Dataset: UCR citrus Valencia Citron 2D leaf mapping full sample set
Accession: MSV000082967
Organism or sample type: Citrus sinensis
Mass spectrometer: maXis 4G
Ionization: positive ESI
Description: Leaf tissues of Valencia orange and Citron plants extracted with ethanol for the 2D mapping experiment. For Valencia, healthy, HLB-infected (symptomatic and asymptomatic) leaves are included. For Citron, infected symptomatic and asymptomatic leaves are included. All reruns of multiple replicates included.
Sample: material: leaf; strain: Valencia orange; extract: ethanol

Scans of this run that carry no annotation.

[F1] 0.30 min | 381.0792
(83.0167 2), (149.9587 7), (153.9863 4), (175.0452 6), (192.0058 6), (201.0134 4), (211.0129 4), (213.2057 5), (225.0008 4), (247.0513 3), (265.0153 4), (287.0725 3), (319.0069 5), (338.9980 4), (371.0826 4), (381.0800 100)

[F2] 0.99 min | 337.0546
(129.0191 15), (211.2002 12), (230.8615 13), (245.0238 13), (247.0192 18), (266.9283 19), (272.0668 11), (273.0569 10), (273.0781 14), (304.9604 13), (308.0182 15), (308.8562 15), (324.7148 25), (325.8751 21), (332.0318 13), (335.0169 9), (335.0784 18), (337.0566 100)

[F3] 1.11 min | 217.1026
(105.0310 25), (106.0317 8), (136.0671 8), (150.0119 6), (158.9873 5), (165.0103 6), (172.9514 5), (177.9843 8), (186.9581 6), (194.9357 8), (202.1078 9), (209.0756 8), (214.0430 8), (217.1026 100)

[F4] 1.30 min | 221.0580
(87.0069 6), (108.0700 4), (129.0178 5), (164.0405 5), (176.9464 7), (185.0822 6), (186.0401 5), (186.0900 58), (187.0922 10), (221.0605 100)

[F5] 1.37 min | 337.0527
(105.0325 22), (148.0374 7), (215.0174 3), (231.1420 7), (258.9462 8), (319.0424 5), (337.0514 100)

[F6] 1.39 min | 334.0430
(78.0418 5), (104.9624 5), (105.0315 100), (111.9709 8), (114.0533 6), (123.0406 6), (129.0221 7), (143.0500 4), (149.0604 7), (165.0436 6), (179.0035 5), (187.0208 5), (195.0451 8), (212.9639 7), (215.0275 7), (219.0038 6), (266.9989 6), (279.0539 5), (284.9419 8), (291.0125 5), (292.1287 6), (299.2050 6), (319.0450 6), (324.9811 5)

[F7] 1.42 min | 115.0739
(90.9437 5), (97.0641 32), (98.0686 6), (115.0744 100)

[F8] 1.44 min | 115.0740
(90.9449 11), (93.0314 3), (97.0639 29), (108.9561 2), (115.0733 100)

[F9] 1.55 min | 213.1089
(105.0287 10), (143.9939 10), (144.9591 8), (172.9498 7), (175.9821 7), (182.9092 5), (189.0182 7), (195.1021 7), (211.0267 6), (213.1084 100)

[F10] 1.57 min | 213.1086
(84.9579 14), (149.0499 12), (213.1086 100)

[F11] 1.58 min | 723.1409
(85.0270 6), (105.0349 8), (145.0301 10), (147.0468 16), (174.0204 10), (177.0538 39), (178.0541 10), (199.0354 18), (233.0254 35), (234.0283 7), (287.1357 9), (322.9651 9), (337.0580 5), (337.1017 7), (386.1558 10), (409.0715 100), (410.0821 11), (411.0717 7), (458.1956 8), (515.0178 5), (545.0465 8), (567.0807 10), (585.7006 5), (588.7358 6), (631.9439 7), (706.0818 5), (708.2299 10)

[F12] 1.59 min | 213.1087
(162.6369 9), (210.8296 4), (213.1074 100)

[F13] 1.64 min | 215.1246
(83.0301 5), (93.0788 7), (105.0333 8), (113.9671 4), (119.0128 7), (156.9692 4), (158.9937 4), (163.0653 5), (176.9988 5), (179.1031 5), (199.1260 5), (215.1257 100)

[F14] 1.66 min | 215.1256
(132.9839 5), (215.1247 100)

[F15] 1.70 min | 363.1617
(105.0312 10), (145.0475 9), (219.1541 5), (247.1329 4), (328.2637 11), (340.9694 11), (360.9696 5), (361.2098 7), (363.1619 100)

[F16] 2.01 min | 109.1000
(87.0029 29), (90.8986 8), (96.0062 13), (107.0867 8), (109.1002 100)

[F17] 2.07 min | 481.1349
(117.0250 48), (149.0922 29), (151.0361 67), (165.0246 50), (167.1041 38), (194.9998 50), (195.0272 40), (198.1552 88), (215.0287 76), (219.0346 67), (231.9881 40), (239.1123 43), (249.0475 100), (251.8595 26), (253.3148 48), (261.0315 62), (303.0464 29), (311.1579 60), (313.0727 52), (317.0899 52), (361.0884 40), (362.9334 36), (368.0890 29), (393.1248 38), (409.1319 60), (410.7336 67), (433.9902 40), (445.1233 43), (461.3029 67), (463.1207 50), (464.1250 52)

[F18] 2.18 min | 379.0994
(80.9466 4), (91.0516 4), (127.0432 7), (140.0656 5), (168.0242 4), (177.0579 5), (196.9651 6), (272.0670 8), (280.0529 4), (307.0878 6), (314.1463 4), (335.1087 13), (336.0897 3), (337.0797 7), (379.1002 100)

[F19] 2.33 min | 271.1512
(86.0946 1), (105.0334 3), (117.9647 1), (127.1096 1), (129.0199 1), (143.0993 1), (145.0227 1), (165.9906 1), (177.0590 1), (178.0219 1), (211.1071 1), (214.0334 1), (214.0990 1), (219.1943 1), (229.1044 1), (230.9947 1), (239.0894 1), (243.1460 1), (245.1546 2), (247.0751 1), (247.1158 1), (248.0931 1), (257.1241 1), (259.1190 1), (261.0475 1), (267.0739 1), (269.1826 1), (271.1501 100)

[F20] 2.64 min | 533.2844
(87.0527 9), (90.9477 6), (94.0737 4), (110.0693 5), (134.0344 9), (134.0580 6), (143.0684 9), (145.0284 4), (149.0581 8), (159.0659 7), (159.0793 7), (160.0566 9), (163.0701 11), (181.9400 7), (185.0982 5), (205.1284 6), (226.1018 9), (250.1248 7), (253.1265 10), (266.0849 6), (291.1617 8), (297.0611 8), (321.1209 9), (341.0665 8), (341.1214 9), (419.0975 10), (419.2551 6), (452.9402 5), (453.9525 8), (457.2102 5), (463.1020 8), (500.3061 6), (502.6010 8), (517.3137 5), (533.2844 100)

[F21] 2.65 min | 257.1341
(95.0787 8), (113.0581 9), (154.9828 8), (177.0076 6), (219.0145 8), (221.1567 12), (230.9728 8), (257.1346 100)

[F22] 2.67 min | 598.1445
(85.0285 15), (129.0518 11), (142.9678 12), (146.0306 13), (177.0512 6), (184.1122 12), (207.1441 10), (217.0149 11), (219.0282 14), (251.0867 15), (255.1609 14), (271.0583 100), (272.0593 8), (293.0388 9), (297.0658 9), (300.0266 10), (303.0173 11), (309.0126 14), (313.0046 10), (327.0014 6), (345.0246 69), (346.0202 17), (346.0476 14), (360.0334 11), (361.0132 8), (363.0401 23), (387.0336 6), (405.0539 6), (433.1080 9), (434.1054 8), (486.0259 11), (495.0623 12), (506.5414 11), (538.2097 7), (543.6816 17), (580.1797 8)

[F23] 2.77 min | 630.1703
(85.0280 10), (142.9993 4), (153.0164 19), (177.0526 12), (179.0245 5), (269.0414 5), (303.0854 100), (304.0896 8), (331.0977 10), (337.0475 4), (344.0184 5), (353.0509 4), (359.0681 4), (369.1056 4), (377.0545 21), (395.0675 9), (431.1318 7), (449.1454 11), (465.1375 5), (476.1133 37), (476.5745 4), (477.1060 9), (483.1201 5), (630.1687 10)

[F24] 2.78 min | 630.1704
(85.0279 13), (129.0539 13), (147.0631 12), (153.0169 17), (177.0093 4), (177.0559 22), (228.0287 4), (240.0513 4), (261.1204 4), (270.0324 4), (287.0086 6), (303.0854 100), (304.0849 22), (308.0033 4), (315.0795 4), (327.0120 4), (331.0977 15), (345.0998 4), (359.0486 17), (360.0474 5), (377.0580 12), (379.0531 5), (395.0621 20), (431.1389 11), (449.1406 18), (465.1331 11), (465.1900 5), (471.0576 5), (476.1181 62), (477.1168 13), (483.1071 10), (485.0825 5), (485.1309 6), (503.0871 7), (557.1670 5), (630.1762 25)

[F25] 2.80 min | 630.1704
(129.0511 18), (137.0582 16), (147.0604 23), (153.0148 17), (177.0523 43), (179.0346 16), (192.0117 10), (203.0240 14), (219.0280 12), (258.0800 11), (259.0683 11), (286.0412 19), (301.0697 100), (303.0849 91), (304.0899 19), (315.0840 11), (331.0709 21), (331.1017 39), (357.0280 15), (359.0211 11), (375.0327 18), (377.0547 31), (378.0621 13), (393.0550 17), (395.0579 10), (431.1358 15), (463.1227 19), (464.1291 17), (465.1427 13), (476.1181 28), (477.1157 18), (483.1037 12), (503.0945 14), (521.0918 15), (609.1938 13), (630.1776 33)

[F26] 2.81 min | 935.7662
(126.9718 11), (127.0391 10), (153.0177 15), (255.1686 12), (258.0564 22), (259.0543 21), (286.0461 31), (287.0327 8), (301.0710 100), (303.0834 18), (307.1051 9), (339.0147 14), (360.0485 10), (375.0429 12), (377.0566 23), (378.0254 22), (378.0605 10), (393.0469 17), (393.0851 9), (395.0681 13), (416.0733 9), (418.0443 8), (429.9805 10), (463.1245 16), (464.1351 9), (465.1299 10), (467.2142 8), (486.5702 11), (609.1827 37), (610.1630 16), (631.1926 9), (647.1216 12), (665.1660 24), (667.1630 16), (668.1530 18), (669.1288 10)

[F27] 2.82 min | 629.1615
(85.0265 14), (146.0491 12), (169.0821 21), (177.0509 18), (186.9986 11), (194.8764 16), (211.0607 14), (258.0479 12), (286.0432 35), (288.0277 25), (301.0668 100), (302.0740 19), (303.0833 56), (313.9789 19), (319.0564 11), (331.1075 18), (339.0200 22), (343.0208 11), (343.2619 17), (347.0750 24), (357.0274 19), (360.9960 12), (371.0997 12), (375.0396 20), (377.0534 13), (378.0287 19), (393.0172 11), (394.0471 13), (407.9846 12), (449.1374 16), (462.9199 13), (463.1232 18), (465.1378 15), (475.1133 16), (483.0517 12), (528.7169 17)

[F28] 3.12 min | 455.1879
(134.0349 3), (151.1128 2), (165.1243 3), (168.1033 3), (207.1325 2), (217.1027 2), (279.0328 3), (306.0354 2), (307.1401 3), (311.1491 6), (314.9779 3), (333.1284 2), (337.1830 3), (351.1401 3), (369.1526 23), (370.1548 5), (383.1588 3), (398.1138 2), (399.0488 3), (402.0257 2), (408.3095 3), (423.1468 3), (428.7495 3), (434.1775 2), (435.1827 2), (435.6819 5), (436.7662 5), (437.0149 6), (437.0657 2), (438.1801 3), (440.2518 2), (443.1678 3), (447.9809 3), (451.0725 2), (452.5070 4), (455.1893 100)

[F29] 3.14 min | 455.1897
(109.1052 5), (125.0296 10), (137.0978 10), (173.0277 7), (209.1449 11), (219.1298 5), (223.0411 12), (229.1368 7), (234.0103 9), (236.9800 5), (251.0911 10), (255.0182 6), (261.0185 11), (265.0368 8), (282.0786 10), (307.1899 9), (313.0384 7), (347.1275 8), (351.1438 11), (352.1425 9), (353.0947 13), (358.7652 12), (369.1136 6), (369.1515 64), (369.1866 8), (370.1703 6), (388.8147 8), (394.9674 8), (425.0724 8), (437.1612 13), (441.0120 7), (445.0036 8), (455.1913 100)

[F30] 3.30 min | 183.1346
(128.0639 9), (136.9888 5), (141.9551 7), (159.9688 18), (161.0137 9), (165.1025 12), (183.1358 100)

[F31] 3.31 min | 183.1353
(84.9612 5), (103.9388 6), (113.9599 7), (131.9723 4), (141.9569 4), (148.0360 4), (155.9716 5), (159.9682 18), (161.0816 5), (165.0466 3), (165.1002 7), (183.1352 100)

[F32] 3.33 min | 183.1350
(89.9408 11), (113.0463 6), (130.9694 6), (140.9485 5), (141.9554 5), (150.0555 7), (156.1413 3), (159.9698 21), (160.9735 6), (161.9381 5), (167.0584 6), (168.0872 8), (183.1341 100)

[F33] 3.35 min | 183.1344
(113.9643 7), (118.9266 8), (125.9669 7), (130.9643 5), (141.9487 11), (143.9965 10), (149.0965 8), (151.0566 10), (159.9698 15), (159.9877 9), (160.9695 8), (176.9779 8), (183.1338 100)

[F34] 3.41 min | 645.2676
(240.9661 6), (251.0389 7), (273.1234 10), (281.1728 11), (300.0800 10), (325.9241 9), (331.1221 16), (332.0850 10), (333.1202 10), (339.0625 10), (347.0872 7), (347.1086 10), (362.0299 7), (383.9457 8), (395.0139 11), (399.1031 10), (406.4557 6), (459.1023 7), (483.0663 10), (483.2207 13), (484.2254 12), (485.1690 7), (515.2003 8), (565.0777 12), (587.3029 9), (641.2139 5), (642.2606 13), (645.2717 100)

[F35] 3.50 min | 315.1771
(100.9802 5), (105.0329 4), (123.1145 4), (124.1207 5), (143.9957 5), (145.0287 7), (149.0547 12), (151.0357 4), (157.9954 8), (177.0512 12), (179.0099 7), (191.0073 4), (211.0523 6), (225.0572 5), (237.0827 7), (239.0165 7), (242.9021 7), (246.0538 7), (251.0565 6), (252.9993 4), (255.1113 5), (259.0873 7), (264.0304 5), (268.0959 6), (269.1333 4), (272.8618 4), (273.1898 6), (278.0941 8), (279.9592 5), (281.0112 7), (282.9063 5), (288.0902 5), (294.0275 8), (299.1786 6), (312.0540 12), (315.1763 100)

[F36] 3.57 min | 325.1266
(95.0850 7), (96.0879 5), (110.0301 6), (145.0293 6), (145.0466 4), (159.0813 5), (161.1038 4), (180.0546 6), (201.8857 4), (207.0845 4), (247.0212 5), (248.9870 7), (249.0984 6), (249.9495 4), (250.0914 11), (253.0832 5), (259.0340 4), (263.1081 7), (264.1400 5), (273.1001 4), (274.1685 7), (284.1883 4), (286.2356 4), (291.9948 5), (300.0252 7), (302.1990 5), (308.1424 6), (313.0943 6), (314.9899 4), (315.1428 9), (316.2121 4), (323.1456 5), (325.1263 100)

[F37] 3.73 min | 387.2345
(143.0910 4), (151.1068 2), (167.0741 5), (177.0089 4), (177.0538 3), (196.9424 3), (259.8468 3), (281.0712 2), (286.9286 3), (291.0190 5), (295.0098 3), (297.8718 4), (359.1030 4), (385.2143 2), (387.2334 100)

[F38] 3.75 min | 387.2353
(149.0575 6), (171.0468 2), (176.1367 2), (177.0619 5), (178.0606 3), (179.0606 3), (225.0428 2), (271.1451 4), (293.2102 2), (303.1716 3), (317.9471 3), (321.2244 2), (321.7995 2), (330.0825 3), (356.7409 4), (371.1792 3), (385.1630 2), (385.2104 2), (387.2355 100)

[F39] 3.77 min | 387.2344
(111.0776 5), (125.0957 4), (169.0850 12), (176.1282 4), (177.0579 11), (246.9867 6), (263.0444 5), (275.1900 4), (308.9472 4), (324.1899 4), (344.9436 6), (359.8237 8), (365.0142 4), (367.2473 3), (369.0510 5), (380.8305 3), (385.1859 3), (387.2337 100)

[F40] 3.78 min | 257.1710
(129.0713 6), (131.0025 4), (145.0164 8), (156.0360 6), (158.9777 3), (163.9336 5), (164.9711 9), (167.0182 5), (168.0202 6), (170.9738 3), (175.0314 8), (176.0975 5), (192.9933 5), (195.1375 4), (199.1117 9), (205.1579 3), (220.9955 6), (224.0635 6), (228.9770 10), (231.0949 4), (234.9928 7), (244.0443 5), (249.1491 3), (250.0923 21), (251.0020 4), (255.1539 14), (257.1714 100)
